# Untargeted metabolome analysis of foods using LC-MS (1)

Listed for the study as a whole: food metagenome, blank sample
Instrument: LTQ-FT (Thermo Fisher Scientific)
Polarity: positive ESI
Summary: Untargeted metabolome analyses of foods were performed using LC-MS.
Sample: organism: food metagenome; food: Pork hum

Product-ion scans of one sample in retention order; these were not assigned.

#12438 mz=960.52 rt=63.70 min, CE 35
485.26 50
489.40 89
634.27 36
661.05 40
873.94 100
916.56 30
951.14 22

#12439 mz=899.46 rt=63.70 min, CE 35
518.20 41
713.10 30
804.14 100
809.61 28
812.39 20
818.12 12
825.00 33
866.46 18
882.81 52
884.91 55

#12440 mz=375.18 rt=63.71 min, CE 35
98.62 3
247.20 3
268.94 3
275.17 6
293.26 28
295.38 4
343.00 6
357.02 100
357.66 5
364.91 3

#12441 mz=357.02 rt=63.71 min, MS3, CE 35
198.96 19
208.90 11
239.26 11
257.30 24
275.17 100
293.31 17
311.18 17
320.91 18
339.25 24
340.17 25

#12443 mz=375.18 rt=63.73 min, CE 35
193.22 5
271.28 2
275.24 8
285.22 2
293.21 32
311.14 2
329.25 2
343.28 6
357.17 100
366.41 3

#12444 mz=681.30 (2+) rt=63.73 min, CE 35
332.07 53
370.46 37
590.01 100
659.06 58
663.58 58
767.74 39
772.10 87
772.78 87
919.88 65
922.59 32

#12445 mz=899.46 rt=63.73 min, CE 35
407.02 21
446.01 20
575.95 42
647.21 32
656.60 100
792.36 60
825.42 81
828.08 17

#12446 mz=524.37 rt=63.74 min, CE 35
184.07 7
308.12 2
393.19 2
436.27 2
483.31 2
506.55 100

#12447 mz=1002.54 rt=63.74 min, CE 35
314.42 93
463.09 39
684.31 100

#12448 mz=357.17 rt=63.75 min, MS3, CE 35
130.93 48
149.19 36
187.06 13
193.18 20
228.77 15
239.10 22
275.22 69
293.06 30
321.43 40
339.18 100

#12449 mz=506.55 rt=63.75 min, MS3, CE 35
310.08 1
323.31 9
447.27 100
462.38 9

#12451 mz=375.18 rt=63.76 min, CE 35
193.07 4
275.25 7
293.17 15
329.17 8
338.54 4
339.18 4
343.28 4
348.08 4
356.49 9
357.14 100

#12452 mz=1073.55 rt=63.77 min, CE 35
436.03 29
616.53 24
1035.16 100

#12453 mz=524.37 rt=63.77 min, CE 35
184.09 16
395.25 1
432.90 2
436.29 1
447.50 1
448.53 1
488.29 2
492.25 5
506.45 100
507.38 1

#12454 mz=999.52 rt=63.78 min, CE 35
878.55 95
881.80 100
901.52 58
908.22 71
963.73 27

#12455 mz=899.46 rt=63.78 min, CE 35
321.08 72
347.38 20
595.09 100
774.43 27

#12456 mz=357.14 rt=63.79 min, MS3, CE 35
145.06 12
161.02 11
164.94 15
190.86 13
239.13 17
249.35 12
259.31 12
275.28 100
293.27 45
329.21 17

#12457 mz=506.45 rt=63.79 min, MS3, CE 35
241.21 3
272.80 3
311.47 3
342.98 1
447.28 100
488.20 2

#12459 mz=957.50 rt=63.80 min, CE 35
385.53 29
437.42 38
453.05 79
455.31 30
505.41 47
613.53 100
629.95 44
789.44 28
811.05 50
811.69 100

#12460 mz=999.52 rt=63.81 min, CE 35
388.53 7
402.49 27
429.48 22
782.06 11
824.86 10
981.39 100
987.10 24

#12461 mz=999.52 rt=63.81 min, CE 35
349.64 6
615.36 8
632.77 50
668.67 14
688.50 28
837.76 15
838.61 37
854.70 23
930.33 100
982.70 20

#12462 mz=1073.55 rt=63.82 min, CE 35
503.86 20
621.40 15
729.34 10
829.19 81
875.58 9
916.10 37
966.41 28
991.28 100
1055.24 24

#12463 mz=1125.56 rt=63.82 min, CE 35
357.28 22
1079.52 26
1107.27 100

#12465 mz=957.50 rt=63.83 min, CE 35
595.17 34
613.23 48
615.25 18
630.63 57
716.93 33
778.39 35
810.95 100
892.00 60
909.75 39
925.63 22

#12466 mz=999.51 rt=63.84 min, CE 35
303.87 27
427.88 40
605.81 100
609.45 54
710.55 92
922.62 39
980.92 22
986.81 34

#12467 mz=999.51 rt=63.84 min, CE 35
540.25 67
840.80 42
875.86 82
982.24 100

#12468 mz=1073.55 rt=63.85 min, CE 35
876.39 13
1029.77 100

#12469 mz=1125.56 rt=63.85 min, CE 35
375.28 100
548.58 63
633.30 70
745.92 62
795.43 45

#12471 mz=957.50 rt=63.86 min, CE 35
454.39 74
455.58 29
472.39 13
613.17 68
618.88 47
631.27 20
776.36 60
795.68 14
811.48 100
939.46 31

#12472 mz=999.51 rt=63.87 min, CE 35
305.80 42
918.69 100
962.69 31

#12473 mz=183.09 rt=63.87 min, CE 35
68.90 1
110.99 1
128.93 11
146.94 46
164.99 100

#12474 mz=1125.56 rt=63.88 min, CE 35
641.41 6
726.08 9
769.13 15
796.37 33
1033.92 16
1045.78 100
1072.90 10
1073.97 10
1081.56 8
1097.55 11

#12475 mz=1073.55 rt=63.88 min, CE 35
421.17 71
573.75 28
642.56 37
909.30 100
1065.50 52

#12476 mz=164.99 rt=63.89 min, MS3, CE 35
68.98 3
116.82 2
123.09 2
129.06 19
146.93 100

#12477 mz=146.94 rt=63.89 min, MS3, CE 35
68.85 100
70.52 6
110.89 27
128.79 13

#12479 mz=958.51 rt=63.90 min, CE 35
460.02 30
460.87 27
470.80 21
595.30 38
612.80 19
614.26 15
683.61 100
776.62 56
899.87 43

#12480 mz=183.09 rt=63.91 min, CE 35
110.89 1
128.84 10
142.00 1
146.90 47
164.97 100

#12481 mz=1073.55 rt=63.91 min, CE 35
742.65 100
782.23 25
865.84 20
868.77 24
941.57 54
1009.93 62

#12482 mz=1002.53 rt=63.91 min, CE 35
775.00 54
895.96 100
924.59 13
984.39 11

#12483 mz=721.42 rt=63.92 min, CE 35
312.96 52
331.45 21
621.88 18
648.30 45
685.12 15
689.50 49
702.73 43
703.56 100

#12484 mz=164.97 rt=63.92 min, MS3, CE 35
68.87 2
81.06 2
85.03 2
110.98 1
128.92 28
146.83 100

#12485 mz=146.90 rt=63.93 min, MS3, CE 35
66.09 15
68.97 97
70.97 12
110.97 29
129.06 100

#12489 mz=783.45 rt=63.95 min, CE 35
439.26 24
457.26 44
615.69 15
633.11 60
667.29 20
747.37 41
748.80 13
774.23 100

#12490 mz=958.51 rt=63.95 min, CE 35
283.02 33
285.12 38
359.31 27
787.99 32
929.68 27
931.91 100

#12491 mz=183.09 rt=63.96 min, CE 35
111.01 1
129.01 10
141.87 1
146.93 58
164.92 100

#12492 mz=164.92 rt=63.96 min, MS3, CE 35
68.87 2
86.85 3
111.05 1
128.88 32
136.91 3
146.98 100

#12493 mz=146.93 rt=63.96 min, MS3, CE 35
68.76 100
85.12 4
100.25 2
129.02 43

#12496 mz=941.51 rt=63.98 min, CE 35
430.89 28
439.39 83
597.45 58
615.55 22
693.36 23
779.64 21
795.00 72
830.15 36
831.15 65
895.41 100

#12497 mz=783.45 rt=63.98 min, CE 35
346.86 23
439.34 35
457.22 73
457.88 26
612.67 20
694.33 100
698.98 25
711.43 24
741.79 17
747.74 17

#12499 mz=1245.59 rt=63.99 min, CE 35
706.30 25
747.36 74
977.03 49
1169.80 100

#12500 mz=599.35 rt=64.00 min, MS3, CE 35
189.11 9
229.03 10
243.29 16
247.13 13
393.42 13
405.51 22
422.98 21
441.58 25
551.57 9
581.54 100

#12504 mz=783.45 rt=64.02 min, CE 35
421.39 24
517.74 26
578.86 23
587.23 41
641.50 33
707.95 100
742.25 57
748.44 46
765.26 33
774.18 43

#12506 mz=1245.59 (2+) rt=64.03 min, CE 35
1802.81 15
1931.86 100
1947.56 18
1952.70 88
1958.61 18
1962.41 16
1971.32 16
1984.88 62
1993.92 46
1999.11 15

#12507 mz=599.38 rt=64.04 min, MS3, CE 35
217.16 8
329.08 20
375.42 27
379.23 8
405.38 29
419.26 14
423.67 12
441.41 47
571.20 11
581.47 100

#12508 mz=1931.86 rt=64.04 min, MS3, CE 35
1791.30 20
1807.84 36
1839.95 70
1854.05 22
1871.41 18
1906.25 23
1918.19 17
1921.11 39
1925.59 100
1930.36 30

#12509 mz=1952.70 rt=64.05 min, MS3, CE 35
1842.41 38
1865.75 49
1886.26 23
1892.12 70
1894.35 99
1909.78 34
1913.18 73
1930.81 31
1945.32 100
1950.37 99

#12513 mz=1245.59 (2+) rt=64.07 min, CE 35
1920.79 28
1946.63 13
1966.83 14
1972.22 12
1980.83 10
1988.01 100
1990.20 57
1991.07 97
1994.18 39
1999.59 86

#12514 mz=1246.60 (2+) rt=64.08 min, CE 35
1886.03 100
1954.76 52
1958.53 42
1971.13 83
1974.98 36
1980.64 46
1988.05 58
1991.28 42
1994.67 37
1998.56 50

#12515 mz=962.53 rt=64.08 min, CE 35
305.09 33
423.20 47
424.55 54
441.57 91
442.27 100
443.35 41
600.98 56
617.96 80
651.29 45
694.26 45

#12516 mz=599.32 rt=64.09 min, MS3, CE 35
217.11 7
247.22 6
351.14 14
379.24 5
405.38 17
421.39 5
423.39 59
441.36 29
563.38 5
581.42 100

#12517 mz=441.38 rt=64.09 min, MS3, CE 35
189.10 4
203.22 7
217.13 5
219.11 5
287.21 5
301.28 4
383.32 6
405.42 7
411.24 7
423.45 100

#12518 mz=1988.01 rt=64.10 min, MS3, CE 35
1937.37 32
1938.38 42
1963.31 100
1964.72 41
1975.43 42
1978.33 24
1979.65 34
1980.30 26
1986.00 56
1988.30 48

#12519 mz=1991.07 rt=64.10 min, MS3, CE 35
1906.00 8
1919.13 53
1923.95 26
1943.32 100
1962.81 9
1963.52 10
1972.42 17
1980.80 76
1987.40 11
1988.80 18

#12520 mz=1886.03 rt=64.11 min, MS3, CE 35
1674.17 47
1787.58 87
1843.45 100
1844.47 46
1848.00 71
1853.50 66
1856.05 78
1866.61 37
1873.59 38
1879.12 37

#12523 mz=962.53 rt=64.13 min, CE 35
297.38 80
444.49 20
507.13 44
600.37 34
620.22 100
800.47 56
889.63 17

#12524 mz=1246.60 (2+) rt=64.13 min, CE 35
1866.74 25
1909.00 16
1938.98 9
1962.61 11
1964.36 31
1979.50 54
1990.43 100
1991.18 21
1994.95 87
1996.05 9

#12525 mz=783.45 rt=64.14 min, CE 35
264.02 17
412.55 39
475.57 60
607.36 75
651.37 38
692.71 41
718.42 100

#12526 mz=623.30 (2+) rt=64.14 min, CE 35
440.07 6
443.37 32
457.99 20
499.48 100
509.17 4
677.94 28
859.09 36
912.91 7
998.54 58
1081.98 20

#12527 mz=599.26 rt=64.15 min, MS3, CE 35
207.12 4
219.24 4
351.01 10
365.26 12
405.37 17
421.37 4
422.84 9
423.54 64
441.32 55
581.42 100

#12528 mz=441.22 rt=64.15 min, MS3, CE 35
189.23 4
229.11 4
247.39 6
261.40 4
367.31 3
381.64 3
383.34 7
405.49 6
422.87 4
423.50 100

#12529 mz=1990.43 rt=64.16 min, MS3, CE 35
1898.11 31
1901.68 27
1915.68 18
1930.35 43
1952.82 39
1961.74 26
1962.91 100
1975.78 54
1981.03 18
1984.64 52

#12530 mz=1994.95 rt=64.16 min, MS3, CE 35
1819.15 21
1917.36 15
1922.19 26
1934.76 56
1943.54 16
1970.03 48
1977.22 36
1978.64 13
1980.16 100
1985.05 15

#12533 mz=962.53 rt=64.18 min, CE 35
442.31 6
484.60 8
600.61 19
601.49 100
602.28 28
618.10 15
619.03 33
620.12 38

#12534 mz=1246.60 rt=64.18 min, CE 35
714.97 100

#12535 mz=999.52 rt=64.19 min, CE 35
444.63 26
530.70 87
550.80 49
570.46 100

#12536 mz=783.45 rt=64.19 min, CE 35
335.45 9
496.23 29
613.41 100
648.32 12
666.14 18
740.14 44
741.60 2

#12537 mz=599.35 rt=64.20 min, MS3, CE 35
229.14 4
247.24 5
351.18 12
379.30 9
381.22 4
405.48 25
421.40 4
423.49 81
441.41 46
581.38 100

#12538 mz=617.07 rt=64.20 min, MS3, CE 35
213.57 22
255.03 10
390.60 100
581.38 53
599.38 77

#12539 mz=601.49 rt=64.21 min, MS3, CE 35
352.55 100

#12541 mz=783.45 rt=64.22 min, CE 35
272.84 12
422.15 15
430.23 100
524.71 26
626.72 30
752.47 36

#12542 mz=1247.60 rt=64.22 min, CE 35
485.05 22
684.59 36
960.12 10
975.73 75
1004.93 11
1010.06 20
1016.10 11
1067.19 100

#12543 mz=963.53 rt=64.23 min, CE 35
257.57 19
338.98 27
423.38 50
426.73 24
501.89 35
599.20 100
602.04 95
603.30 54
799.83 29
949.02 48

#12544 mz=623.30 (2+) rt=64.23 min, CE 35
197.30 6
378.25 18
432.15 8
447.46 16
545.02 21
580.30 7
605.30 20
669.08 100
883.63 12
933.56 5

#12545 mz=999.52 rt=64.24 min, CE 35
448.30 58
477.13 5
523.26 65
539.22 9
540.07 13
540.97 100
818.63 7
883.89 5
915.03 11
953.88 54

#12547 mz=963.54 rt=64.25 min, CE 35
425.38 36
442.37 46
443.16 57
460.10 83
507.22 48
602.07 100
603.34 54
831.01 76
885.41 28
905.05 28

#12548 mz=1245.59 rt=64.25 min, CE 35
332.92 41
725.69 55
922.20 100

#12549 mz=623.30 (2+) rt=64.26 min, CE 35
499.82 38
510.13 30
604.10 25
605.30 17
665.51 52
692.06 48
791.62 100
921.95 43
1083.70 36
1099.44 27

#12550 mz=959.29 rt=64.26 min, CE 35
497.49 25
599.30 38
790.35 41
839.42 51
894.75 70
899.51 100

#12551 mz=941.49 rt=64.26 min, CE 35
579.31 6
800.13 16
897.02 16
907.73 100

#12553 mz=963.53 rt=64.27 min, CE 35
287.22 39
461.11 54
600.72 50
621.12 63
646.31 61
801.18 53
871.48 53
882.60 100
942.56 43
944.86 50

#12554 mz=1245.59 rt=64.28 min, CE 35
1182.51 11
1223.15 100

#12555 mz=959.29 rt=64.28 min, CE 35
496.23 14
526.89 37
680.41 8
899.41 100
936.02 27
954.39 6

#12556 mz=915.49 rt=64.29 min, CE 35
300.36 68
304.19 28
606.51 88
624.30 100
660.39 26
842.96 15
897.24 21

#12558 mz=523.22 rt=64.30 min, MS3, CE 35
273.06 2
299.15 2
347.09 34
365.03 14
431.28 15
443.25 18
461.32 100
505.25 17

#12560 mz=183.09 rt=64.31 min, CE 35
110.89 1
128.96 10
146.82 49
164.98 100

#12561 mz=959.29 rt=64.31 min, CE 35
441.68 31
459.40 16
599.31 100
616.30 21
899.78 78
922.77 11

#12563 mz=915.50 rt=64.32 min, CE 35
282.51 23
494.25 66
605.89 46
624.41 24
886.61 10
897.89 42
901.32 100

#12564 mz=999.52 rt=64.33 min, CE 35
383.29 9
447.10 12
539.15 47
540.25 38
541.27 100
597.30 52
753.40 48
953.33 85

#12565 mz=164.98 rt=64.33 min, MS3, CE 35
91.02 1
111.04 1
128.93 29
137.02 2
146.86 100

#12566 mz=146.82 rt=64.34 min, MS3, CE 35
68.88 100
128.73 17

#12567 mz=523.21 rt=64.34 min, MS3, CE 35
206.75 25
347.24 14
364.78 50
365.52 33
371.55 7
443.10 17
461.21 100
476.81 10
505.19 58

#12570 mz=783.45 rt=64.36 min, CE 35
230.74 11
439.55 39
457.64 90
504.39 8
615.32 100
633.28 15
636.54 34
713.12 9
730.62 7
765.30 11

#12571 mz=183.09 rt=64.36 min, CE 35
128.90 11
146.85 50
164.91 100

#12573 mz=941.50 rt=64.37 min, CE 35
423.61 19
435.50 22
485.12 27
599.27 14
657.47 20
658.93 51
663.56 57
669.18 18
910.08 38
919.61 100

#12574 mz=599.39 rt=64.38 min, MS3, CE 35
207.32 22
321.28 17
350.54 27
351.17 12
393.59 15
405.25 17
421.69 21
423.38 100
441.46 24
581.19 80

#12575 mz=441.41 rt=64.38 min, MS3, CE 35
161.16 12
175.08 25
225.23 13
227.30 14
229.18 20
232.96 53
241.40 17
246.98 14
269.43 20
423.39 100

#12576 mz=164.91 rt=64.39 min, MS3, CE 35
68.94 2
82.97 2
86.89 3
91.11 1
110.98 2
129.01 22
146.88 100

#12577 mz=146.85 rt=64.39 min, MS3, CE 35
68.79 100
116.98 8
128.86 36

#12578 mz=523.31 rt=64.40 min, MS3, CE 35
231.25 9
281.06 2
347.21 52
431.37 8
443.27 13
461.19 100
495.10 5
505.15 24

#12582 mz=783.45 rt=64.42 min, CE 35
244.40 30
444.24 20
475.62 100
560.04 22
563.25 55
615.12 45
684.96 52
693.48 16
737.04 79
764.94 18

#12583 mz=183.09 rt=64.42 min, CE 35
110.85 1
128.99 11
146.86 48
164.92 100

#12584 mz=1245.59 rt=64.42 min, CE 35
981.68 54
988.70 96
1114.53 100
1163.32 35
1226.62 75

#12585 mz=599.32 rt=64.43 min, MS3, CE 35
183.14 10
229.27 10
279.31 19
351.45 12
405.55 14
415.41 10
419.43 13
441.43 14
581.35 100
581.96 15

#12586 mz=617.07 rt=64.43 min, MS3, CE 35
423.56 100

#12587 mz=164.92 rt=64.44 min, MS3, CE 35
128.95 14
146.91 100

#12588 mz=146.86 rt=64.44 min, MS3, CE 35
68.98 100
86.87 5
110.92 19
117.06 2
128.49 31

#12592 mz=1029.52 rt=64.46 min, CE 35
315.96 41
534.53 61
772.86 37
796.70 100
868.02 45
974.59 29
1012.30 27

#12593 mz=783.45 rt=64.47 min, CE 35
213.91 100
457.68 35
501.43 54
566.40 34
625.63 16
656.14 18
712.96 16
714.48 74
751.01 42
765.63 79
